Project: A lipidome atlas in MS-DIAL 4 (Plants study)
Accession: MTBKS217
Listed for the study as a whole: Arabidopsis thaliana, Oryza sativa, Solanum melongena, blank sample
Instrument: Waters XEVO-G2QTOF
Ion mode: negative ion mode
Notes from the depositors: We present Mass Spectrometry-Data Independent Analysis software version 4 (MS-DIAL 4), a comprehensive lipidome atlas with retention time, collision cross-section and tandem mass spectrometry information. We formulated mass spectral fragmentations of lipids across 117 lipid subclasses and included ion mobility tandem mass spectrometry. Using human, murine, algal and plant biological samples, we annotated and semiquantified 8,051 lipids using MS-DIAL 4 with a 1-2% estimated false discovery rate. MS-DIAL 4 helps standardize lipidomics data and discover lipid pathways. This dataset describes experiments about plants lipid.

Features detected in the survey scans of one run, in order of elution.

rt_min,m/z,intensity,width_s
11.11,672.471,4.4e2,7
11.11,191.860,3.3e2,2
11.11,156.895,3.0e2,1
11.11,144.882,3.1e2,2
11.11,245.955,2.7e2,3
11.12,951.531,2.6e2,1
11.13,195.811,3.4e2,4
11.13,182.838,2.6e2,2
11.14,134.037,2.7e2,4
11.14,937.532,2.6e2,5
11.14,231.932,3.7e2,4
11.14,187.943,3.6e2,3
11.14,377.276,3.0e2,3
11.14,134.033,2.7e2,2
11.14,322.717,3.2e2,5
11.14,160.893,2.7e2,2
11.14,257.819,2.6e2,4
11.15,144.923,3.2e2,1
11.16,130.039,2.5e2,2
11.16,669.454,4.2e2,8
11.17,377.275,2.5e2,2
11.17,162.895,3.9e2,2
11.17,938.531,3.9e2,3
11.17,137.035,3.4e2,2
11.17,148.055,3.1e2,2
11.18,245.948,4.4e2,4
11.18,696.471,3.2e2,3
11.18,197.809,3.4e2,2
11.18,127.050,3.2e2,3
11.19,144.880,5.9e2,4
11.19,938.545,2.9e2,2
11.19,257.820,3.4e2,3
11.19,255.824,2.9e2,2
11.19,130.990,2.5e2,4
11.19,142.882,4.4e2,4
11.20,146.965,5.2e2,2
11.20,159.976,4.5e2,5
11.20,110.032,3.0e2,2
11.20,320.717,2.4e2,6
11.20,697.487,2.5e2,3
11.20,201.955,2.5e2,4
11.21,101.933,3.4e2,3
11.22,693.453,3.4e2,6
11.22,199.802,2.7e2,2
11.22,134.894,2.5e2,1
11.22,485.280,2.5e2,4
11.22,673.477,3.7e2,3
11.22,123.058,3.3e2,2
11.22,257.818,3.3e2,4
11.23,144.928,3.7e2,3
11.23,125.034,2.5e2,6
11.23,111.018,2.7e2,2
11.24,124.053,4.7e2,2
11.25,144.881,5.3e2,3
11.25,695.470,4.7e2,2
11.25,187.942,3.4e2,2
11.25,139.049,2.8e2,2
11.25,672.469,3.4e2,2
11.25,377.268,2.4e2,4
11.26,231.932,4.6e2,6
11.26,697.485,2.4e2,3
11.27,144.924,2.9e2,2
11.27,112.998,2.9e2,1
11.27,672.474,2.5e2,2
11.27,101.932,2.5e2,2
11.28,137.010,2.5e2,4
11.28,696.467,2.5e2,3
11.29,219.848,3.4e2,8
11.30,150.071,4.4e2,2
11.30,693.448,4.9e2,1
11.30,672.463,2.8e2,2
11.31,695.468,5.8e2,2
11.31,148.054,3.8e2,3
11.31,320.716,3.2e2,4
11.31,758.475,2.5e2,2
11.31,123.056,3.6e2,6
11.31,137.035,2.9e2,1
11.31,201.957,2.5e2,2
11.33,159.975,5.1e2,4
11.33,670.462,2.6e2,1
11.33,197.804,3.4e2,2
11.34,136.051,3.6e2,2
11.34,226.902,3.3e2,2
11.35,144.883,3.8e2,5
11.35,231.930,3.0e2,1
11.35,224.899,3.0e2,2
11.35,672.474,4.2e2,4
11.35,116.930,2.4e2,2
11.36,139.009,2.9e2,1
11.36,255.821,2.6e2,5
11.36,162.893,3.9e2,1
11.36,144.922,2.7e2,4
11.37,110.037,5.5e2,2
11.37,112.985,3.2e2,2
11.37,137.008,3.1e2,2
11.37,245.950,2.5e2,3
11.38,937.535,4.0e2,4
11.38,142.882,3.9e2,4
11.38,110.042,3.3e2,3
11.38,377.272,3.3e2,2
11.38,107.025,2.7e2,1
11.38,245.946,4.2e2,3
11.39,136.050,5.4e2,2
11.39,669.451,4.3e2,7
11.39,127.054,3.9e2,1
11.39,125.038,2.8e2,1
11.39,126.060,2.7e2,3
11.39,111.018,2.6e2,2
11.39,221.846,2.5e2,3
11.39,123.056,4.9e2,4
11.39,485.281,2.4e2,3
11.39,201.952,2.4e2,3
11.40,123.059,2.8e2,2
11.41,231.931,5.0e2,4
11.41,127.049,4.2e2,9
11.41,696.472,3.0e2,2
11.42,146.964,4.1e2,3
11.43,243.952,3.2e2,1
11.43,110.037,3.1e2,3
11.43,672.471,3.8e2,4
11.43,938.556,2.8e2,1
11.44,148.047,3.3e2,4
11.44,670.456,2.4e2,2
11.44,937.533,2.4e2,3
11.44,144.880,4.4e2,5
11.44,939.539,3.2e2,2
11.44,160.892,3.2e2,3
11.44,159.979,5.6e2,3
11.44,144.883,3.7e2,2
11.44,150.070,2.4e2,6
11.45,146.969,3.5e2,1
11.45,324.714,2.4e2,2
11.46,107.026,2.6e2,3
11.47,134.036,3.4e2,4
11.48,127.053,4.2e2,5
11.48,160.895,3.2e2,2
11.49,231.929,5.1e2,2
11.49,106.042,5.1e2,3
11.49,187.943,3.6e2,5
11.49,485.285,2.7e2,5
11.50,162.895,2.9e2,3
11.50,130.994,2.7e2,2
11.50,671.459,6.4e2,2
11.50,144.883,4.7e2,2
11.50,669.439,3.3e2,3
11.51,136.053,3.8e2,3
11.51,937.542,3.3e2,2
11.51,696.476,2.7e2,3
11.51,195.812,2.6e2,7
11.51,101.935,2.6e2,3
11.51,197.808,2.6e2,6
11.52,672.478,3.6e2,3
11.53,693.442,2.6e2,3
11.53,669.454,4.3e2,9
11.53,142.880,4.0e2,3
11.54,322.713,2.4e2,2
11.54,144.881,3.2e2,2
11.54,137.037,3.2e2,3
11.54,137.010,2.6e2,1
11.55,146.968,4.6e2,2
11.55,693.452,3.9e2,5
11.55,156.894,3.1e2,1
11.56,122.038,2.8e2,3
11.56,127.052,3.3e2,6
11.56,255.822,3.0e2,3
11.56,142.883,3.8e2,2
11.56,162.892,3.2e2,5
11.57,201.959,3.3e2,2
11.58,672.475,2.7e2,1
11.58,130.994,2.7e2,3
11.58,221.843,3.4e2,3
11.58,697.480,3.1e2,14
11.58,187.939,3.3e2,4
11.58,102.933,2.8e2,4
11.59,257.823,2.6e2,2
11.59,125.035,2.8e2,3
11.59,672.465,2.6e2,1
11.60,146.964,4.0e2,4
11.60,107.025,2.4e2,3
11.60,231.934,3.9e2,4
11.61,134.037,4.2e2,4
11.61,491.359,3.4e2,2
11.61,136.896,3.4e2,2
11.62,124.053,5.4e2,3
11.62,219.843,3.8e2,4
11.62,255.820,3.2e2,2
11.63,199.809,3.3e2,1
11.63,485.297,2.4e2,1
11.64,112.985,3.4e2,4
11.64,142.883,3.4e2,6
11.64,130.992,3.1e2,2
11.64,144.879,2.9e2,3
11.64,120.057,2.6e2,5
11.65,696.464,3.2e2,10
11.65,139.050,2.7e2,2
11.65,148.055,3.0e2,1
11.65,127.056,3.0e2,1
11.66,257.821,3.4e2,2
11.66,146.962,3.4e2,2
11.66,245.947,3.0e2,3
11.66,113.000,2.9e2,3
11.67,695.464,6.9e2,20
11.67,195.813,2.9e2,2
11.67,123.058,3.7e2,11
11.68,146.967,3.1e2,2
11.69,159.978,4.2e2,5
11.69,697.475,3.4e2,2
11.69,137.035,3.4e2,3
11.69,257.823,3.2e2,3
11.69,134.034,3.2e2,2
11.69,693.445,2.5e2,5
11.69,127.052,4.0e2,4
11.69,125.040,3.2e2,3
11.70,231.931,3.6e2,2
11.70,299.870,2.8e2,1
11.70,212.849,2.4e2,1
11.71,243.954,3.8e2,6
11.71,101.933,3.5e2,2
11.71,187.943,4.8e2,7
11.72,144.924,3.2e2,4
11.72,139.052,3.0e2,5
11.72,322.717,3.0e2,4
11.72,219.846,3.2e2,9
11.73,142.883,4.7e2,2
11.73,110.041,3.4e2,3
11.73,245.949,3.4e2,2
11.73,130.043,4.5e2,1
11.73,106.042,3.2e2,5
11.73,137.009,2.6e2,6
11.74,255.822,3.8e2,4
11.74,693.452,5.3e2,6
11.74,144.882,4.7e2,7
11.75,136.052,4.8e2,8
11.75,672.472,3.2e2,6
11.75,231.932,3.6e2,3
11.75,671.460,7.5e2,3
11.75,101.936,4.1e2,2
11.75,148.051,3.9e2,2
11.75,156.983,2.8e2,2
11.76,127.051,2.6e2,3
11.76,669.447,4.0e2,5
11.76,120.057,2.9e2,3
11.77,257.820,4.0e2,2
11.77,130.995,2.6e2,5
11.77,110.034,3.1e2,2
11.78,124.051,3.6e2,5
11.78,123.060,3.2e2,4
11.78,124.055,5.6e2,2
11.78,144.923,3.1e2,3
11.79,142.884,5.2e2,4
11.80,106.043,7.7e2,4
11.80,226.898,3.0e2,2
11.80,123.056,4.1e2,3
11.80,672.475,3.1e2,5
11.80,134.035,3.1e2,4
11.80,937.535,4.0e2,3
11.80,162.892,3.2e2,3
11.81,137.034,2.9e2,2
11.81,322.715,2.9e2,3
11.82,110.036,2.5e2,2
11.83,180.839,7.9e2,1
11.83,696.469,3.1e2,4
11.83,245.951,2.9e2,5
11.84,121.043,2.9e2,3
11.84,110.042,2.8e2,3
11.84,107.027,2.5e2,2
11.86,144.925,2.5e2,3
11.87,146.965,5.8e2,2
11.87,142.881,3.8e2,3
11.87,693.448,2.7e2,2
11.89,159.977,5.0e2,4
11.89,696.472,2.6e2,2
11.90,136.053,3.8e2,7
11.90,204.940,3.0e2,3
11.91,110.037,3.9e2,5
11.91,142.885,3.3e2,2
11.91,320.722,2.7e2,3
11.92,112.998,3.9e2,1
11.92,150.066,3.3e2,4
11.92,697.494,2.7e2,4
11.92,101.935,3.6e2,2
11.93,695.473,5.7e2,5
11.93,146.962,4.5e2,2
11.93,124.052,5.5e2,3
11.93,693.453,3.7e2,2
11.93,255.823,3.1e2,3
11.93,137.009,2.8e2,2
11.94,221.841,3.0e2,3
11.94,139.050,3.0e2,4
11.95,122.036,3.8e2,1
11.95,127.051,2.8e2,2
11.95,159.978,4.5e2,4
11.95,142.883,4.2e2,9
11.95,134.036,3.4e2,3
11.95,670.466,3.4e2,1
11.95,158.890,2.7e2,5
11.95,322.717,2.4e2,2
11.96,187.942,3.7e2,10
11.96,219.846,3.5e2,8
11.96,102.934,2.5e2,2
11.97,245.949,3.4e2,4
11.97,257.816,3.5e2,2
11.97,130.994,3.5e2,2
11.97,101.932,2.5e2,5
11.98,146.967,4.0e2,3
11.98,696.484,3.4e2,3
11.99,672.479,3.4e2,2
11.99,148.051,3.3e2,2
11.99,221.843,3.6e2,1
11.99,257.821,3.0e2,1
12.00,106.039,2.7e2,3
12.00,124.055,4.9e2,3
12.00,136.052,4.2e2,3
12.00,699.494,2.4e2,1
12.00,695.461,4.9e2,4
12.01,123.056,3.4e2,6
12.01,191.859,2.5e2,1
12.01,146.963,4.4e2,4
12.01,156.980,3.0e2,2
12.03,669.454,4.5e2,6
12.03,693.451,4.4e2,7
12.03,195.814,4.3e2,2
12.03,127.052,3.0e2,3
12.03,255.824,2.8e2,2
12.03,107.024,2.8e2,3
12.04,144.880,5.6e2,2
12.04,672.479,2.9e2,2
12.04,197.811,2.6e2,2
12.04,320.716,2.5e2,5
12.05,136.055,3.4e2,2
12.05,112.999,2.9e2,2
12.05,130.040,2.5e2,4
12.06,123.055,3.1e2,3
12.06,124.051,4.8e2,3
12.06,672.464,4.5e2,3
12.06,158.895,2.7e2,2
12.07,231.934,4.3e2,4
12.07,159.980,2.7e2,3
12.07,110.036,2.9e2,3
12.08,951.510,7.8e2,1
12.08,134.038,3.9e2,6
12.08,693.460,3.6e2,2
12.08,137.034,2.8e2,4
12.08,136.050,2.6e2,3
12.09,257.822,2.6e2,4
12.09,136.045,4.0e2,2
12.10,187.940,3.5e2,4
12.11,134.034,2.8e2,1
12.11,142.881,3.6e2,4
12.11,696.475,3.5e2,2
12.11,697.478,2.7e2,2
12.11,127.052,2.6e2,3
12.11,136.054,2.6e2,2
12.12,231.927,4.1e2,3
12.12,112.997,3.3e2,2
12.12,219.850,3.1e2,2
12.12,377.273,2.5e2,5
12.12,146.967,4.1e2,7
12.12,142.885,2.6e2,4
12.13,150.068,3.6e2,1
12.13,669.444,4.7e2,3
12.13,245.948,3.0e2,5
12.13,197.811,2.9e2,2
12.14,187.943,6.8e2,2
12.14,695.467,5.4e2,5
12.14,696.460,3.0e2,2
12.14,160.893,2.7e2,2
12.15,673.478,3.3e2,3
12.15,137.010,2.5e2,3
12.15,107.023,2.4e2,4
12.15,819.531,5.4e2,2
12.15,255.819,4.0e2,3
12.15,112.984,3.4e2,4
12.16,320.716,2.9e2,4
12.16,243.897,2.8e2,2
12.16,240.869,2.6e2,3
12.17,231.931,5.3e2,3
12.17,136.050,4.3e2,6
12.18,110.033,4.0e2,2
12.18,139.006,2.8e2,5
12.18,137.038,2.5e2,2
12.18,151.053,2.4e2,3
12.18,697.491,3.1e2,6
12.18,257.816,2.9e2,3
12.18,734.470,2.6e2,2
12.19,377.269,2.8e2,2
12.19,122.035,2.7e2,3
12.19,255.823,4.2e2,1
12.20,693.438,4.2e2,2
12.20,146.963,2.5e2,3
12.20,139.050,2.4e2,6
12.20,162.898,2.9e2,2
12.20,137.030,2.5e2,1
12.21,672.475,5.0e2,6
12.21,110.040,3.0e2,3
12.22,693.463,4.6e2,1
12.22,148.052,3.4e2,4
12.22,219.844,3.9e2,4
12.23,669.455,4.8e2,1
12.23,130.990,2.7e2,5
